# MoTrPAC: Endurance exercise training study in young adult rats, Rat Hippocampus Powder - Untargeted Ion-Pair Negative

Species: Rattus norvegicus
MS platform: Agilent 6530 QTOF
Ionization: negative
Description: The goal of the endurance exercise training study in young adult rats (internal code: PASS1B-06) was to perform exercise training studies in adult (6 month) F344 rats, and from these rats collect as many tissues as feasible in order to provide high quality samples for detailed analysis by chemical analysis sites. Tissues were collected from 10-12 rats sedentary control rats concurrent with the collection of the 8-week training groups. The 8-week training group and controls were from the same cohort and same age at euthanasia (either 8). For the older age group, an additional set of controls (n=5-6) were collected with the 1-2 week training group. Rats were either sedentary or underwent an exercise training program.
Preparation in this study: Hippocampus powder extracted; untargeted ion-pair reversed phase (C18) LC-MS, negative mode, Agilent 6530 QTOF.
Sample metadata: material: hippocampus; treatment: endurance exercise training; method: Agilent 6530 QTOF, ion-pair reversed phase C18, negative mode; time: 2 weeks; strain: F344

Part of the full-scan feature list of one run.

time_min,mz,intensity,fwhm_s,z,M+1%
15.12,727.323,1.4e3,5,1,56
15.12,822.545,1.3e3,5,-,-
15.12,724.343,1.1e3,7,-,-
15.12,668.576,1.1e3,5,-,-
15.12,388.223,1.0e3,5,-,-
15.12,628.314,1.0e3,12,-,-
15.14,59.010,4.3e3,5,-,-
15.14,1067.102,3.9e3,5,1,35
15.14,1052.572,3.8e3,5,1,64
15.14,834.467,3.7e3,5,1,52
15.14,956.046,3.4e3,5,1,45
15.14,983.919,3.3e3,5,-,-
15.14,381.202,3.1e3,5,-,-
15.14,1137.542,2.8e3,5,1,50
15.14,1152.073,2.6e3,5,1,39
15.14,1081.635,2.5e3,5,-,-
15.14,573.379,2.3e3,7,1,57
15.14,591.248,1.8e3,5,-,-
15.14,727.535,1.7e3,5,-,-
15.14,919.440,1.6e3,5,1,64
15.14,130.935,1.6e3,5,-,-
15.14,575.329,1.4e3,5,-,-
15.14,764.165,1.4e3,5,-,-
15.14,1004.543,1.4e3,5,1,67
15.14,528.433,1.2e3,5,-,-
15.14,626.301,1.2e3,4,-,-
15.14,714.165,1.1e3,4,-,-
15.14,453.248,1.1e3,5,-,-
15.14,820.452,1.1e3,5,-,-
15.14,468.993,1.0e3,5,-,-
15.14,491.289,1.0e3,5,-,-
15.14,486.840,1.0e3,5,-,-
15.14,495.103,9.6e2,5,-,-
15.16,424.146,3.9e3,5,1,31
15.16,730.565,3.2e3,5,-,-
15.16,494.261,3.0e3,4,1,41
15.16,980.944,2.8e3,5,-,-
15.16,679.196,2.3e3,5,1,43
15.16,470.225,2.3e3,5,-,-
15.16,729.338,2.1e3,5,-,-
15.16,724.248,1.8e3,5,-,-
15.16,849.136,1.7e3,4,-,-
15.16,297.130,1.6e3,5,-,-
15.16,933.972,1.3e3,5,-,-
15.16,1018.941,1.2e3,5,-,-
15.16,390.281,1.2e3,5,-,-
15.16,809.220,1.0e3,5,-,-
15.16,410.131,9.3e2,5,-,-
15.16,790.530,9.3e2,5,-,-
15.17,656.781,3.1e3,5,-,-
15.17,1166.607,2.4e3,5,-,-
15.17,934.108,1.3e3,5,-,-
15.17,665.044,1.2e3,5,-,-
15.17,553.964,1.1e3,5,-,-
15.17,905.424,1.1e3,4,1,81
15.17,867.995,1.1e3,4,-,-
15.17,367.203,9.7e2,5,-,-
15.22,670.394,2.9e3,9,1,60
15.22,716.257,2.9e3,6,-,-
15.22,801.233,2.4e3,4,-,-
15.22,458.350,2.1e3,7,-,-
15.22,1081.718,1.9e3,4,-,-
15.22,733.228,1.9e3,4,-,-
15.22,886.212,1.8e3,4,-,-
15.22,572.310,1.8e3,5,-,-
15.22,667.625,1.8e3,14,-,-
15.22,543.326,1.7e3,8,-,-
15.22,549.319,1.7e3,4,-,-
15.22,605.322,1.5e3,4,-,-
15.22,469.284,1.4e3,6,-,-
15.22,1141.141,1.3e3,4,-,-
15.22,971.188,1.3e3,4,-,-
15.22,727.644,1.3e3,17,1,49
15.22,760.429,1.3e3,6,-,-
15.22,631.337,1.2e3,4,-,-
15.24,1008.225,3.6e3,5,-,-
15.24,648.250,2.7e3,6,-,-
15.24,1104.680,2.6e3,6,1,64
15.24,1093.203,2.4e3,5,1,51
15.24,461.290,2.2e3,7,-,-
15.24,1178.180,2.1e3,5,-,-
15.24,999.640,1.6e3,5,-,-
15.24,818.204,1.5e3,4,-,-
15.24,723.380,1.3e3,11,-,-
15.24,628.360,1.2e3,6,-,-
15.24,513.310,1.0e3,4,-,-
15.24,752.395,1.0e3,5,-,-
15.24,607.338,1.0e3,8,-,-
15.24,758.347,9.8e2,7,-,-
15.24,840.466,9.7e2,17,-,-
15.24,497.316,9.3e2,6,-,-
15.26,684.410,3.5e3,7,1,61
15.26,481.329,2.7e3,8,1,36
15.26,707.211,1.9e3,7,-,-
15.26,1026.319,1.7e3,9,1,56
15.26,772.364,1.5e3,7,1,55
15.26,659.350,1.1e3,5,-,-
15.27,537.257,4.2e3,7,1,36
15.27,613.290,3.1e3,6,1,34
15.27,534.283,2.9e3,5,-,-
